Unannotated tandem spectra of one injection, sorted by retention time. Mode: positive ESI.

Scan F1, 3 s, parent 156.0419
MZ <- c(72.9374, 74.0969, 90.9477, 102.9482, 108.9581, 113.9638, 114.9483, 114.9652, 115.9639, 126.9717, 130.0626, 131.9744, 132.9586, 149.9856, 156.0423)
ab <- c(442, 180, 207, 26, 28, 666, 28, 28, 32, 23, 111, 391, 88, 27, 999)

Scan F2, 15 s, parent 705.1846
MZ <- c(122.9248, 193.9789, 196.8777, 205.2294, 235.2109, 275.8853, 423.0815, 485.3029, 486.3103, 543.1349, 705.1863)
ab <- c(47, 55, 65, 56, 50, 56, 288, 417, 69, 921, 999)

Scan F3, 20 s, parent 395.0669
MZ <- c(119.0191, 143.0191, 145.0347, 155.0189, 159.0503, 161.0298, 169.0347, 171.0504, 173.0296, 181.0347, 187.0453, 189.0244, 199.0452, 213.0245, 225.0244, 231.0352, 257.0142, 275.0251, 276.0267, 287.0247, 293.0359, 305.0360)
ab <- c(105, 109, 155, 117, 154, 116, 716, 156, 113, 262, 711, 183, 327, 199, 109, 318, 129, 999, 100, 477, 124, 97)

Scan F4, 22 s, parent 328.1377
MZ <- c(70.0654, 85.0286, 97.0285, 132.0810, 134.0602, 170.0598, 172.9524, 174.0913, 192.0656, 200.1038, 214.0866, 216.0665, 232.0969, 250.1073, 252.0866, 256.0963, 274.1065, 292.1180, 310.0933, 310.1280, 311.1312, 328.1415)
ab <- c(133, 83, 137, 88, 98, 104, 135, 200, 203, 157, 180, 134, 198, 284, 337, 189, 188, 217, 83, 999, 97, 925)

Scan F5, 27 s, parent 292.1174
MZ <- c(70.0651, 84.0443, 84.0807, 85.0281, 86.0961, 97.0281, 122.0601, 123.0681, 130.0858, 136.0759, 140.0699, 144.1014, 165.0542, 171.0651, 182.0801, 220.0046, 246.1114, 246.1337, 247.1061, 260.0912, 274.1053, 292.1163)
ab <- c(75, 73, 68, 66, 34, 32, 948, 263, 69, 169, 106, 71, 38, 204, 72, 36, 104, 37, 77, 226, 122, 999)

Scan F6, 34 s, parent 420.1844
MZ <- c(70.0655, 86.0965, 92.0955, 100.0859, 113.0709, 123.0443, 134.0370, 217.1051, 222.7478, 259.1151, 294.2202, 300.1421, 330.1495, 394.3534, 420.1840)
ab <- c(72, 79, 47, 55, 64, 84, 62, 72, 56, 80, 64, 100, 72, 54, 999)

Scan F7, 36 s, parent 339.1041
MZ <- c(70.0655, 84.0812, 130.0863, 220.0407, 321.1452, 339.1064)
ab <- c(39, 44, 27, 24, 55, 999)

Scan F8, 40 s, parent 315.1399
MZ <- c(70.0654, 86.0966, 97.0285, 114.0664, 123.0441, 163.0401, 191.0209, 284.8740, 297.0913, 297.1318, 315.1411)
ab <- c(46, 51, 42, 75, 74, 36, 36, 39, 68, 49, 999)

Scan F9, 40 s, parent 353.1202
MZ <- c(70.0653, 72.0810, 85.0284, 103.0156, 109.0285, 115.8626, 125.0609, 126.9099, 135.0814, 219.0549, 270.1737, 272.0648, 353.1214)
ab <- c(32, 38, 38, 35, 28, 31, 33, 33, 33, 42, 33, 49, 999)

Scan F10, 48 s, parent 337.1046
MZ <- c(84.0810, 125.0965, 271.1548, 301.1764, 337.1047)
ab <- c(37, 41, 33, 32, 999)

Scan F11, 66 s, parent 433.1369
MZ <- c(181.0497)
ab <- c(999)

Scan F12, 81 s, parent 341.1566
MZ <- c(56.9157, 67.9195, 282.7261, 341.1574)
ab <- c(33, 31, 48, 999)

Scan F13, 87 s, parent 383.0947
MZ <- c(61.7156, 66.1554, 74.3505, 75.8668, 118.5001, 129.4387, 230.7107, 305.4707, 383.0926)
ab <- c(33, 34, 30, 34, 36, 41, 40, 41, 999)

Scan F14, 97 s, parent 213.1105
MZ <- c(88.0757, 99.0813, 121.0447, 125.0592, 151.0389, 167.0705, 168.9522, 177.0537, 195.1016, 213.1103)
ab <- c(261, 63, 55, 84, 75, 290, 54, 52, 72, 999)

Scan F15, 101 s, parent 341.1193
MZ <- c(68.9088, 77.9184, 127.0268, 135.8783, 190.1645, 246.1212, 301.1272, 323.1096, 323.1440, 341.1187)
ab <- c(28, 33, 34, 35, 33, 38, 37, 41, 48, 999)

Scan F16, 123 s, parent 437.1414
MZ <- c(58.0237, 70.0654, 107.0430, 349.0370, 437.1418)
ab <- c(13, 23, 17, 19, 999)

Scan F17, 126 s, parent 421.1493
MZ <- c(139.0397, 161.0599, 167.0705, 219.0657, 220.0684, 243.0546, 249.0743, 361.9683)
ab <- c(34, 36, 143, 999, 60, 73, 118, 38)

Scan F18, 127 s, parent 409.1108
MZ <- c(53.9295, 86.0965, 108.9887, 185.0428, 243.0543, 300.2545, 409.1076)
ab <- c(55, 83, 75, 149, 111, 92, 999)

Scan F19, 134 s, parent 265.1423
MZ <- c(83.0494, 89.0599, 93.0702, 95.0856, 99.0441, 123.0807, 131.0855, 139.0756, 145.1011, 147.0809, 159.0808, 159.1168, 161.0963, 187.1116, 195.0654, 205.0856, 205.1226, 207.1008, 219.1018, 247.0957, 247.1339, 265.1418)
ab <- c(23, 108, 26, 32, 65, 26, 29, 24, 59, 32, 25, 27, 26, 67, 68, 29, 82, 29, 24, 25, 84, 999)

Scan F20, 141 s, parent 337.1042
MZ <- c(55.0550, 70.0654, 83.0497, 86.0109, 86.0966, 95.0499, 101.0595, 146.9133, 194.1181, 337.1053)
ab <- c(41, 53, 46, 38, 76, 61, 85, 43, 46, 999)

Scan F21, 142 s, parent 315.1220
MZ <- c(70.0656, 84.0808, 86.0964, 179.0860, 195.0802, 196.0880, 209.0957, 211.1122, 224.0839, 225.0920, 227.1074, 237.0904, 239.1070, 240.1107, 241.0863, 253.0857, 255.1014, 265.0859, 269.1165, 283.0964, 298.1749, 315.1205)
ab <- c(65, 60, 64, 127, 128, 249, 235, 186, 171, 120, 146, 182, 667, 56, 65, 60, 350, 57, 61, 999, 125, 637)

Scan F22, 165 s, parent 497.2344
MZ <- c(70.0656, 83.0491, 277.0957, 308.6824, 318.7149, 389.7650, 440.6687, 457.2584, 479.2432, 497.2355)
ab <- c(43, 40, 52, 47, 46, 45, 45, 44, 69, 999)

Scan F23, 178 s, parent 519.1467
MZ <- c(72.0809, 84.0814, 86.0966, 87.0439, 89.0602, 181.0497, 205.0480, 243.1059, 244.7430, 519.1440)
ab <- c(50, 67, 90, 51, 56, 121, 199, 54, 61, 999)

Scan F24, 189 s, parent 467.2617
MZ <- c(70.0652, 72.0815, 78.0850, 81.0704, 84.0811, 86.0965, 95.0855, 99.0443, 117.1379, 129.1027, 187.0412, 267.1197, 330.9510, 449.2557)
ab <- c(999, 526, 485, 586, 807, 628, 641, 683, 555, 567, 581, 653, 571, 946)

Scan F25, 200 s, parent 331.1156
MZ <- c(73.0289, 81.0701, 86.0965, 89.0598, 91.0546, 95.0861, 105.0703, 117.0702, 119.0857, 133.1012, 137.0601, 145.1011, 147.1172, 149.0603, 149.0964, 155.0841, 211.0747, 253.0865, 271.0972, 277.1591, 295.1703, 331.1169)
ab <- c(111, 39, 46, 48, 43, 43, 44, 39, 49, 44, 88, 49, 47, 43, 44, 45, 39, 38, 40, 38, 106, 999)

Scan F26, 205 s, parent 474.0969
MZ <- c(89.0597, 105.0334, 149.0598, 150.0631, 181.0497, 238.9999, 265.0158, 275.0916, 283.0259)
ab <- c(34, 121, 999, 44, 65, 39, 60, 36, 95)

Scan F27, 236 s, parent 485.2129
MZ <- c(69.0338, 70.0651, 73.0287, 79.0544, 81.0337, 81.0700, 83.0493, 83.0858, 86.0964, 88.9545, 89.0595, 95.0497, 95.0855, 107.0494, 109.0648, 145.1017, 176.9202, 253.7391, 330.0397, 447.3534, 483.4373, 485.2150)
ab <- c(85, 57, 51, 101, 117, 140, 84, 71, 71, 54, 69, 62, 54, 65, 97, 59, 63, 58, 56, 70, 69, 999)

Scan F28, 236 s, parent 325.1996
MZ <- c(71.0495, 81.0700, 83.0493, 93.0698, 95.0855, 99.0805, 107.0857, 109.0649, 109.1017, 111.0806, 119.0855, 123.0804, 125.0960, 127.1118, 137.0961, 139.0752, 155.1067, 177.0550, 247.0852, 289.1797, 307.1911, 325.1988)
ab <- c(96, 90, 51, 83, 155, 83, 99, 127, 44, 43, 88, 99, 47, 105, 114, 48, 130, 86, 52, 52, 126, 999)

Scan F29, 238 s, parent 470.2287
MZ <- c(81.0698, 89.0599, 97.0648, 109.0650, 125.0963, 133.1006, 225.0733, 345.1451, 346.1483)
ab <- c(36, 44, 32, 40, 46, 31, 31, 999, 119)

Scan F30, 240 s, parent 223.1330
MZ <- c(71.0495, 71.0859, 81.0701, 85.0286, 93.0699, 95.0492, 95.0857, 99.0807, 105.0700, 107.0857, 109.0648, 121.1013, 123.0804, 125.0597, 135.0805, 137.0599, 137.0963, 145.1012, 163.1113, 204.1378, 205.1214, 223.1313)
ab <- c(262, 283, 353, 441, 292, 673, 457, 267, 308, 377, 441, 319, 402, 524, 299, 297, 698, 337, 515, 490, 363, 999)

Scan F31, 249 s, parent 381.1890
MZ <- c(81.0701, 91.0538, 95.0855, 97.0649, 99.0440, 105.0701, 107.0854, 109.0647, 109.1014, 111.0804, 119.0859, 123.0422, 123.0803, 125.0965, 126.0916, 127.1115, 133.1011, 147.1170, 277.1791, 321.1681, 363.2162, 381.1842)
ab <- c(101, 72, 87, 93, 160, 73, 73, 81, 100, 68, 73, 88, 78, 161, 95, 94, 83, 88, 72, 102, 70, 999)

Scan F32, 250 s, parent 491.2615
MZ <- c(55.0548, 81.0702, 83.0496, 89.0592, 91.0543, 93.0703, 95.0857, 99.0443, 107.0855, 109.0650, 109.1012, 119.0858, 121.0649, 126.0913, 131.0856, 133.1019, 149.0959, 207.0989, 335.1810, 375.2173, 447.3483, 491.2557)
ab <- c(95, 90, 91, 75, 74, 72, 100, 114, 98, 95, 123, 95, 77, 85, 75, 81, 74, 70, 89, 91, 70, 999)

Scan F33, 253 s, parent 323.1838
MZ <- c(56.9653, 105.0335, 153.0909, 179.0016, 197.0122, 198.0159, 215.0228, 237.0431, 295.0853, 296.0876, 304.2262, 313.0961, 323.1827)
ab <- c(54, 35, 35, 146, 999, 38, 308, 30, 311, 31, 41, 64, 73)

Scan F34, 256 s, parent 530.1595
MZ <- c(105.0336, 130.9791, 148.9897, 163.0755, 164.0790, 235.0052, 253.0161, 293.0481, 311.0570, 316.0014)
ab <- c(442, 98, 36, 999, 67, 74, 170, 70, 321, 167)

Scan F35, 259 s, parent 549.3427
MZ <- c(299.1752, 300.1829, 301.1867, 424.2602, 425.2679, 549.3442)
ab <- c(398, 999, 99, 65, 109, 242)

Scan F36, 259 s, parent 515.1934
MZ <- c(56.9653, 133.0173, 179.0016, 189.0432, 191.0594, 197.0123, 209.0702, 215.0229, 237.0443, 261.1098, 277.0751, 295.0851, 296.0892, 313.0954, 399.1125)
ab <- c(45, 41, 142, 105, 176, 930, 47, 312, 44, 37, 41, 999, 51, 186, 104)

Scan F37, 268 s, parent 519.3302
MZ <- c(71.0493, 81.0338, 81.0702, 83.0495, 89.0599, 93.0697, 95.0493, 105.0702, 107.0856, 109.0649, 109.1014, 121.1006, 123.0807, 125.0958, 131.0851, 133.1013, 137.0965, 145.1012, 149.0958, 161.0956, 501.3186, 519.3353)
ab <- c(84, 96, 144, 91, 160, 98, 113, 99, 161, 119, 91, 86, 119, 85, 114, 102, 93, 93, 107, 81, 104, 999)

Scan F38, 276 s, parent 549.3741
MZ <- c(72.0810, 81.0335, 81.0701, 83.0494, 84.0804, 89.0598, 105.0700, 109.0649, 119.0862, 123.0802, 135.0813, 173.8161, 176.9506, 180.1022, 191.1042, 233.1144, 250.0538, 333.1672, 335.1828, 447.3501, 549.3810)
ab <- c(31, 45, 47, 60, 32, 59, 37, 41, 43, 50, 41, 33, 36, 38, 50, 43, 32, 73, 86, 56, 999)

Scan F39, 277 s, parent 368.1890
MZ <- c(67.0544, 79.0544, 81.0700, 86.0059, 91.0543, 93.0697, 95.0857, 105.0700, 107.0854, 116.0707, 117.0699, 119.0856, 121.1011, 131.0854, 132.0115, 139.1118, 187.1483, 192.0324, 196.1333, 262.1625, 308.1675, 322.1835)
ab <- c(144, 190, 248, 146, 170, 219, 280, 118, 165, 381, 135, 122, 146, 117, 999, 126, 135, 115, 119, 155, 659, 552)

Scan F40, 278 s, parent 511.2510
MZ <- c(55.0547, 59.0496, 71.0494, 79.0547, 81.0700, 83.0492, 89.0599, 91.0543, 95.0492, 97.1010, 105.0705, 125.0962, 139.9047, 227.1997, 267.1192, 272.0367, 331.3573, 357.9828, 443.1206, 511.2484)
ab <- c(69, 168, 72, 57, 127, 104, 128, 66, 81, 82, 101, 100, 70, 79, 90, 70, 67, 67, 75, 999)

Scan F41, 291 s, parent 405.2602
MZ <- c(69.0703, 81.0701, 83.0491, 89.0599, 93.0701, 95.0855, 105.0335, 105.0707, 107.0855, 109.1007, 133.1008, 149.0596, 168.1129, 211.1854, 241.9805, 330.9350, 374.1939, 387.2547)
ab <- c(573, 694, 649, 682, 623, 618, 982, 475, 871, 557, 731, 939, 475, 617, 478, 518, 999, 787)

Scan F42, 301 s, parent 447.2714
MZ <- c(53.9386, 79.0545, 93.0701, 95.0855, 107.0854, 108.0451, 119.0857, 133.0642, 155.0708, 158.9862, 159.1166, 168.0659, 181.2234, 201.1627, 248.1152, 447.2756)
ab <- c(41, 47, 62, 104, 52, 46, 48, 63, 49, 52, 61, 45, 56, 53, 47, 999)

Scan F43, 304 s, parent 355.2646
MZ <- c(81.0702, 93.0700, 95.0857, 107.0853, 109.1013, 119.0855, 121.1009, 131.0858, 133.1012, 135.1169, 145.1012, 147.1170, 149.1321, 159.1173, 201.1638, 213.1643, 215.1792, 243.1750, 259.1691, 309.2568, 337.2535, 355.2670)
ab <- c(200, 158, 234, 295, 179, 183, 274, 88, 166, 192, 211, 270, 90, 211, 89, 143, 231, 86, 147, 277, 407, 999)

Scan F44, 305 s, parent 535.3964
MZ <- c(79.0546, 81.0700, 93.0698, 95.0496, 107.0851, 111.0802, 125.0958, 133.1018, 151.9095, 159.1172, 173.0297, 184.0746, 192.8466, 193.1201, 240.2567, 249.1468, 251.1258, 293.1718, 319.1503, 335.1833, 393.2269, 535.3970)
ab <- c(36, 35, 31, 43, 53, 36, 53, 39, 34, 75, 32, 40, 36, 37, 44, 48, 43, 39, 58, 59, 75, 999)

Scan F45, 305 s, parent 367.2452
MZ <- c(67.0543, 81.0703, 93.0698, 95.0859, 97.0651, 99.0442, 105.0339, 107.0858, 109.1010, 117.0288, 119.0861, 121.1015, 123.0420, 123.0799, 125.0959, 131.0860, 149.0958, 166.1237, 327.1838, 349.1975, 367.2465)
ab <- c(14, 21, 17, 25, 16, 16, 15, 26, 18, 16, 15, 25, 14, 17, 18, 13, 16, 13, 18, 15, 999)

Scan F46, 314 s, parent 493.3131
MZ <- c(55.0547, 85.0648, 89.0603, 93.0701, 95.0492, 95.0855, 99.0437, 105.0700, 107.0858, 121.1012, 123.0429, 123.0799, 125.0964, 127.1126, 133.1012, 147.1168, 149.0609, 163.1119, 309.1840, 470.7712, 474.6944, 493.3154)
ab <- c(81, 84, 71, 88, 82, 72, 79, 77, 81, 76, 63, 88, 130, 71, 73, 74, 85, 79, 69, 76, 66, 999)

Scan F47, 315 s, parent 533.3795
MZ <- c(89.0598, 91.9507, 93.0698, 94.0503, 99.9542, 149.0593, 191.1053, 204.2439, 249.1456, 264.8499, 281.0689, 311.9843, 373.7036)
ab <- c(579, 395, 447, 444, 450, 601, 999, 450, 509, 503, 464, 462, 542)

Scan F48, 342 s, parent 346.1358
MZ <- c(56.9653, 136.9213, 154.9321, 172.9428, 190.9534, 323.1199, 341.1308, 342.1346)
ab <- c(159, 58, 203, 999, 873, 140, 506, 33)

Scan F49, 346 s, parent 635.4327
MZ <- c(81.0336, 81.0700, 89.0599, 95.0491, 105.0335, 105.0699, 106.0368, 149.0598, 150.0630, 150.9844, 212.9847, 220.9903, 239.0001, 265.0159, 283.0262, 284.0291, 325.0165, 343.0280, 369.0429, 387.0518, 556.8102, 635.4411)
ab <- c(48, 38, 103, 31, 782, 48, 41, 999, 96, 113, 99, 89, 224, 245, 431, 40, 120, 76, 155, 91, 31, 192)

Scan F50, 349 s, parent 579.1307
MZ <- c(81.0336, 105.0335, 105.0699, 150.9841, 176.9995, 182.9739, 194.9738, 195.0105, 200.9848, 212.9845, 220.9897, 239.0001, 265.0156, 283.0260, 284.0292, 306.0421)
ab <- c(40, 246, 47, 428, 49, 55, 82, 37, 32, 317, 153, 444, 628, 999, 56, 32)

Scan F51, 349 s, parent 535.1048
MZ <- c(105.0335, 149.0598, 150.0630, 150.9839, 212.9841, 220.9889, 239.0002, 265.0157, 283.0262, 343.0262, 491.0787)
ab <- c(368, 999, 47, 118, 86, 47, 124, 166, 273, 68, 34)

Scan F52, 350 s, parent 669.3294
MZ <- c(337.2056, 355.2158, 356.2196, 373.2265, 374.2288, 391.2352, 669.3304)
ab <- c(160, 444, 37, 999, 81, 58, 45)

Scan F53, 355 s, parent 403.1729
MZ <- c(83.0860, 105.0336, 149.0596, 224.1259, 403.1681)
ab <- c(37, 43, 43, 26, 999)

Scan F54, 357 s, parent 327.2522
MZ <- c(55.0546, 57.0704, 67.0547, 69.0702, 81.0700, 83.0856, 89.0597, 95.0856, 107.0856, 109.1013, 123.1172, 133.0860, 133.1011, 147.1168, 327.2510)
ab <- c(50, 42, 60, 79, 220, 88, 494, 177, 55, 97, 73, 188, 58, 54, 999)

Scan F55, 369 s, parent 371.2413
MZ <- c(69.9056, 86.9562, 89.0598, 133.0859, 371.2398)
ab <- c(29, 24, 341, 180, 999)

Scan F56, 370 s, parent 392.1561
MZ <- c(149.0234, 369.1417, 387.1515, 388.1545)
ab <- c(66, 146, 999, 75)

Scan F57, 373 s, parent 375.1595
MZ <- c(81.0698, 95.0854, 121.1005, 123.0440, 303.1898, 375.1603)
ab <- c(20, 34, 20, 44, 24, 999)

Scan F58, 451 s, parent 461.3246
MZ <- c(57.0702, 69.0523, 71.0859, 89.0599, 133.0865, 461.3237)
ab <- c(21, 21, 33, 46, 28, 999)

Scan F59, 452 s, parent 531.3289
MZ <- c(59.0525, 71.0857, 87.0439, 89.0595, 117.0905, 531.3242)
ab <- c(5, 5, 5, 6, 18, 999)

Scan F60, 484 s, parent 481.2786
MZ <- c(71.0858, 87.0442, 149.0601, 481.2730)
ab <- c(56, 221, 69, 999)

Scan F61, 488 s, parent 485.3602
MZ <- c(57.0705, 71.0857, 85.1011, 89.0598, 89.1049, 133.0860, 182.9230, 246.0956, 325.7093, 406.9138, 485.3593)
ab <- c(122, 76, 46, 73, 35, 35, 35, 38, 36, 37, 999)

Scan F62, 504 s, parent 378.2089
MZ <- c(57.0703, 118.1237, 189.7713, 330.9861, 333.1510, 335.1667, 337.1068, 337.1825, 338.1873, 353.1766, 355.1932, 356.1963)
ab <- c(60, 43, 49, 44, 95, 492, 66, 928, 69, 82, 999, 73)

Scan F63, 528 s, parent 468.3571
MZ <- c(57.0702, 91.9258, 138.8950, 142.1433, 186.0652, 187.0363, 272.1170, 305.2811, 468.3575)
ab <- c(9, 9, 7, 7, 123, 15, 8, 103, 999)

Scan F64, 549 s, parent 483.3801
MZ <- c(59.0496, 60.3622, 310.6658, 483.3822)
ab <- c(357, 54, 59, 999)

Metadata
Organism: Homo sapiens
Instrument: Q Exactive
Sample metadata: swab type: S2; material: feces; method: C18 RP-UHPLC Q Exactive positive; extract: 100% water
Dataset: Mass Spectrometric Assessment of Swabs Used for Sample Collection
